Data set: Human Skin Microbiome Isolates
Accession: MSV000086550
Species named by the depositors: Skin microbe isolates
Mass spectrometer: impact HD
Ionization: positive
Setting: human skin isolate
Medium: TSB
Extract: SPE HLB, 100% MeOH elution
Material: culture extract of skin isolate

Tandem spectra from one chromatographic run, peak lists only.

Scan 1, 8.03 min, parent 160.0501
```
115.0228 136
117.0262 144
120.0242 43
130.0360 999
131.0413 110
132.0547 97
142.0367 36
143.0443 174
160.0508 232
```

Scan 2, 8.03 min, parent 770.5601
```
283.2483 878
284.2512 200
311.2822 999
312.2845 180
340.3105 350
341.3125 101
368.3434 462
369.3429 89
380.3008 104
770.5619 649
```

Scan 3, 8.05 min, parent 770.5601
```
194.9821 98
283.2491 871
284.2547 164
311.2818 999
312.2845 199
340.3093 439
341.3159 122
368.3440 509
369.3451 105
770.5624 614
```

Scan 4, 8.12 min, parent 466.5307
```
158.9350 35
223.0740 41
242.2689 30
270.3032 57
339.1817 30
464.5142 41
466.5292 999
```

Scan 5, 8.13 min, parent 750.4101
```
283.2484 73
311.2832 93
693.3490 23
695.3544 22
709.3826 999
710.3849 511
711.3823 590
712.3855 253
713.3922 39
```

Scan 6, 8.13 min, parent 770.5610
```
283.2484 871
284.2521 304
311.2818 999
312.2889 277
340.3097 356
368.3434 389
380.3062 113
646.5729 175
767.4785 123
770.5621 759
```

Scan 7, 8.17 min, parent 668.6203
```
132.9586 47
158.9401 40
216.9053 40
283.2489 999
284.2531 265
311.2827 757
312.2838 190
473.2772 92
551.5016 50
668.6204 320
```

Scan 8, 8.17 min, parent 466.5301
```
90.9413 52
179.0435 40
230.2283 31
242.2684 51
270.2969 59
466.5289 999
```

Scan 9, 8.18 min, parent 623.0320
```
331.9415 114
393.9627 250
413.9684 158
415.9638 132
455.9824 186
475.9892 256
477.9860 392
540.0050 999
558.0143 335
623.0307 890
```

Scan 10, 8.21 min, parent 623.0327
```
331.9416 145
393.9620 273
413.9686 169
455.9825 195
475.9903 233
477.9845 382
540.0039 999
541.0079 134
558.0159 389
623.0322 929
```

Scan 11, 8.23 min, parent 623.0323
```
331.9436 115
393.9624 210
413.9727 131
415.9690 101
455.9838 209
475.9905 266
477.9847 323
540.0035 999
558.0156 318
623.0325 862
```

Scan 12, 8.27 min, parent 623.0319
```
393.9625 241
413.9691 176
415.9656 117
455.9846 187
475.9880 199
477.9836 372
540.0034 933
541.0048 117
558.0120 317
623.0324 999
```

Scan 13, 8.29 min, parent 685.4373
```
685.4367 999
```

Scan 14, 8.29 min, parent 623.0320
```
331.9412 148
393.9622 241
413.9739 128
415.9689 113
455.9816 196
475.9901 192
477.9860 296
540.0037 999
558.0156 291
623.0327 922
```

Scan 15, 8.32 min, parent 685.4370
```
685.4373 999
```

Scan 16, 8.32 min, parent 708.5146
```
439.1980 177
495.2636 982
496.2659 371
497.2718 101
551.3267 999
552.3296 429
607.3918 790
608.3955 458
663.4543 520
664.4569 286
```

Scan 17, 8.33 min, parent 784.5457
```
105.0370 999
122.0667 999
124.0575 646
495.2643 316
551.3273 667
552.3297 270
607.3895 729
608.3905 207
663.4550 457
664.4549 229
```

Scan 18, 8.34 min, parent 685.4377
```
685.4371 999
```

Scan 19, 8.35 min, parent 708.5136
```
439.1965 176
495.2638 999
496.2656 255
551.3270 990
552.3308 500
607.3921 930
608.3945 481
609.4019 96
663.4564 569
664.4584 384
```

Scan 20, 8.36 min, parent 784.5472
```
105.0372 999
122.0663 936
124.0564 811
495.2631 361
551.3256 596
552.3320 196
607.3911 641
608.3906 320
663.4547 543
664.4547 269
```

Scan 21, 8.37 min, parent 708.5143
```
439.1973 155
495.2615 908
496.2643 276
551.3257 999
552.3290 435
607.3918 922
608.3934 405
609.4002 81
663.4550 574
664.4580 335
```

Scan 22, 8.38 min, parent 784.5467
```
105.0378 949
122.0668 999
124.0576 813
495.2611 504
551.3293 788
552.3293 191
607.3898 815
608.3918 283
663.4523 571
664.4570 282
```

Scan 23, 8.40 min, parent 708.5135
```
439.1985 173
495.2624 699
496.2668 299
551.3251 999
552.3315 375
553.3340 100
607.3911 964
608.3950 412
663.4541 591
664.4609 310
```

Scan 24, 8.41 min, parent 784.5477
```
105.0376 709
122.0659 879
124.0568 999
495.2616 387
551.3250 561
552.3285 190
607.3902 628
608.3956 238
663.4548 517
664.4572 252
```

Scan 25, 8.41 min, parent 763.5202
```
101.0376 999
102.0941 81
495.2614 118
496.2702 51
551.3285 123
552.3411 46
607.3948 83
608.2588 56
663.4555 147
664.4532 59
```

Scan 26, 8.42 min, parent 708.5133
```
439.1976 158
495.2622 944
496.2653 328
551.3260 999
552.3288 361
607.3896 795
608.3933 351
609.3973 78
663.4539 495
664.4576 254
```

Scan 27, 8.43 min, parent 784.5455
```
105.0371 999
122.0662 998
124.0569 954
495.2610 516
496.2645 237
551.3278 768
552.3291 234
607.3901 824
608.3950 321
663.4545 554
```

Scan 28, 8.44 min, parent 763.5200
```
101.0376 999
102.0386 56
102.0952 116
194.9856 45
495.2631 93
551.3289 119
607.3842 83
608.3881 51
663.4446 48
664.4585 93
```

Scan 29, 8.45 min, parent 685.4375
```
685.4371 999
```

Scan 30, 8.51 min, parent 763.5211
```
98.0384 66
100.0779 56
101.0380 999
102.0411 65
102.0953 77
132.9587 47
495.2625 128
551.3312 101
607.3893 85
608.3895 48
```

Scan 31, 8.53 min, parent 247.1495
```
65.9930 29
83.0245 35
107.0273 49
120.0507 25
124.0572 999
125.0596 34
148.0595 218
165.0893 114
189.0909 26
```

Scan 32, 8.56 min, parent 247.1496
```
83.0237 48
107.0281 95
124.0567 999
125.0601 53
148.0597 234
165.0897 105
```

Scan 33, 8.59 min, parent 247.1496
```
65.9937 20
83.0238 42
107.0290 63
124.0569 999
125.0603 61
148.0601 310
154.0479 21
165.0889 104
189.0915 33
```

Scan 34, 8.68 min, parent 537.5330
```
158.9384 41
256.2473 56
281.2813 147
282.2649 999
283.2692 244
284.2785 42
299.2906 191
300.2967 26
535.3224 24
537.5363 35
```

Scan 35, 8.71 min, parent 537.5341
```
90.9443 32
158.9384 50
256.2498 40
281.2816 105
282.2652 999
283.2679 289
284.2762 74
299.2927 169
300.2897 40
311.2822 63
```

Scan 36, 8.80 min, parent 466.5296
```
90.9413 48
158.9391 51
171.1154 29
242.2637 30
265.0853 33
295.1409 43
464.5181 32
466.5312 999
```

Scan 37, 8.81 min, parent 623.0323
```
331.9472 155
393.9623 221
413.9700 160
415.9666 192
455.9813 250
475.9906 293
477.9869 399
540.0022 990
558.0185 287
623.0316 999
```

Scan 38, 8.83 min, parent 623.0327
```
331.9411 122
393.9637 345
413.9716 216
415.9624 207
455.9854 252
475.9906 264
477.9838 334
540.0065 999
558.0159 363
623.0308 825
```

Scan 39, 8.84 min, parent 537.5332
```
90.9423 57
105.0372 80
158.9400 132
256.2469 92
281.2797 201
282.2651 999
283.2677 304
284.2737 46
299.2908 109
311.2841 125
```

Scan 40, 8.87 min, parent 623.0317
```
331.9469 97
393.9621 178
413.9665 104
415.9624 120
455.9859 166
475.9893 221
477.9819 348
540.0033 999
558.0182 220
623.0314 824
```

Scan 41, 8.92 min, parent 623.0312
```
331.9440 112
393.9624 214
413.9705 114
415.9680 122
455.9818 119
475.9892 169
477.9847 323
540.0045 999
558.0164 334
623.0316 938
```

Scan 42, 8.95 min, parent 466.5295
```
90.9415 86
158.9404 48
464.5090 31
466.5307 999
```

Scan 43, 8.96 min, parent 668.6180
```
90.9408 55
158.9372 74
226.9332 175
283.2492 999
284.2510 152
309.2666 73
311.2820 925
312.2854 231
473.2830 82
668.6180 319
```

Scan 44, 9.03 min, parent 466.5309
```
158.9375 67
179.0447 39
226.9314 75
242.2700 66
249.1288 32
466.5294 999
```

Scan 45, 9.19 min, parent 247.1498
```
83.0239 30
107.0279 93
124.0569 999
125.0604 49
148.0602 269
149.0625 21
165.0879 102
189.0912 26
```

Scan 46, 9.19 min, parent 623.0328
```
331.9431 120
393.9636 204
413.9726 143
415.9631 140
455.9810 220
475.9869 226
477.9838 419
540.0038 999
558.0144 323
623.0314 861
```

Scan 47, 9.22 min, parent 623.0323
```
351.9462 124
393.9622 256
413.9700 164
415.9656 142
455.9824 254
475.9891 200
477.9851 353
540.0037 999
558.0145 432
623.0319 813
```

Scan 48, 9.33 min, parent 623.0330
```
393.9626 205
413.9714 136
415.9661 136
455.9814 198
475.9881 255
477.9843 438
540.0038 999
541.0078 99
558.0151 328
623.0307 875
```

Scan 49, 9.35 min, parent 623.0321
```
331.9433 162
393.9637 245
413.9689 180
415.9650 145
455.9810 189
475.9899 234
477.9842 395
540.0036 999
558.0149 330
623.0315 916
```

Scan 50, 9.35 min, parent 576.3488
```
110.0392 382
116.0393 211
178.1124 204
183.1265 800
211.1244 631
212.1254 171
223.1364 999
224.1382 188
251.1336 949
326.1949 289
```

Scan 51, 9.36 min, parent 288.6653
```
70.0255 155
86.0613 79
110.0392 999
116.0401 334
138.0387 91
178.1100 431
179.1143 79
223.1366 703
251.1332 389
252.1355 74
```

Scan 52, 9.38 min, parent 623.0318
```
331.9417 104
393.9621 233
413.9687 148
415.9664 165
455.9823 197
475.9881 237
477.9844 356
540.0040 999
558.0137 325
623.0314 897
```

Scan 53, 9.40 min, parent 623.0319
```
331.9426 127
393.9620 236
413.9686 154
415.9647 166
455.9806 197
475.9891 214
477.9845 412
540.0041 999
558.0156 348
623.0318 782
```

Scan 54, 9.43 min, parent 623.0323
```
331.9439 110
393.9619 254
413.9704 157
415.9666 165
455.9829 222
475.9895 251
477.9846 357
540.0032 999
558.0152 353
623.0318 881
```

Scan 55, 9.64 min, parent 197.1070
```
70.0264 427
98.0260 662
98.9417 279
124.0823 470
132.9291 848
142.9256 436
150.9421 818
154.0463 999
155.9487 301
197.1064 473
```

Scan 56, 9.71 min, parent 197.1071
```
70.0260 276
72.8982 142
98.0259 434
124.0823 318
132.9296 652
141.1122 187
150.9415 501
154.0474 999
169.1086 237
197.1074 257
```

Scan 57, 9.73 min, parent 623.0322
```
331.9427 105
393.9627 213
413.9695 142
415.9673 127
455.9825 201
475.9892 197
477.9853 377
540.0038 999
558.0151 313
623.0320 862
```

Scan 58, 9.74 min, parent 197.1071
```
70.0258 370
98.0255 343
124.0822 338
124.9891 168
132.9294 583
142.9264 156
150.9421 352
154.0473 999
169.1087 215
197.1078 302
```

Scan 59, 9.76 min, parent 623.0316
```
331.9428 101
393.9628 209
413.9686 124
415.9650 150
455.9817 194
475.9899 218
477.9847 377
540.0037 999
558.0143 333
623.0314 985
```

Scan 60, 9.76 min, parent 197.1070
```
70.0261 491
72.0426 216
98.0256 429
124.0814 466
132.9296 472
141.1103 179
150.9427 489
154.0469 999
169.1087 354
197.1081 579
```

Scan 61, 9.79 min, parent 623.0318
```
331.9423 109
393.9624 226
413.9690 126
415.9653 145
455.9824 199
475.9891 226
477.9834 369
540.0037 999
558.0151 311
623.0312 892
```

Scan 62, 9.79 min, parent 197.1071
```
70.0256 485
72.8982 199
98.0260 621
100.0410 198
124.0815 669
132.9292 663
150.9432 517
154.0472 999
169.1098 424
197.1075 606
```

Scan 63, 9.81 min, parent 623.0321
```
331.9427 117
393.9626 206
413.9698 148
415.9654 131
455.9818 210
475.9883 228
477.9847 376
540.0034 999
558.0140 344
623.0317 934
```

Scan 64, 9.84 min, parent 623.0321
```
331.9428 129
393.9628 238
413.9708 144
415.9676 137
455.9821 230
475.9885 239
477.9849 390
540.0032 999
558.0146 361
623.0317 998
```

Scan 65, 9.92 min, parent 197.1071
```
70.0259 423
72.0413 162
98.0263 570
124.0826 464
132.9296 326
141.1109 154
150.9422 289
154.0473 999
169.1095 376
197.1071 424
```

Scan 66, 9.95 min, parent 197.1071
```
70.0260 497
72.0429 147
98.0258 497
124.0820 369
132.9291 278
141.1109 146
150.9426 257
154.0478 999
169.1083 364
197.1062 414
```

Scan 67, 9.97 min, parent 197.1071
```
70.0261 468
98.0260 384
124.0825 527
132.9290 261
141.1108 190
150.9423 194
153.0399 184
154.0472 999
169.1095 315
197.1060 490
```
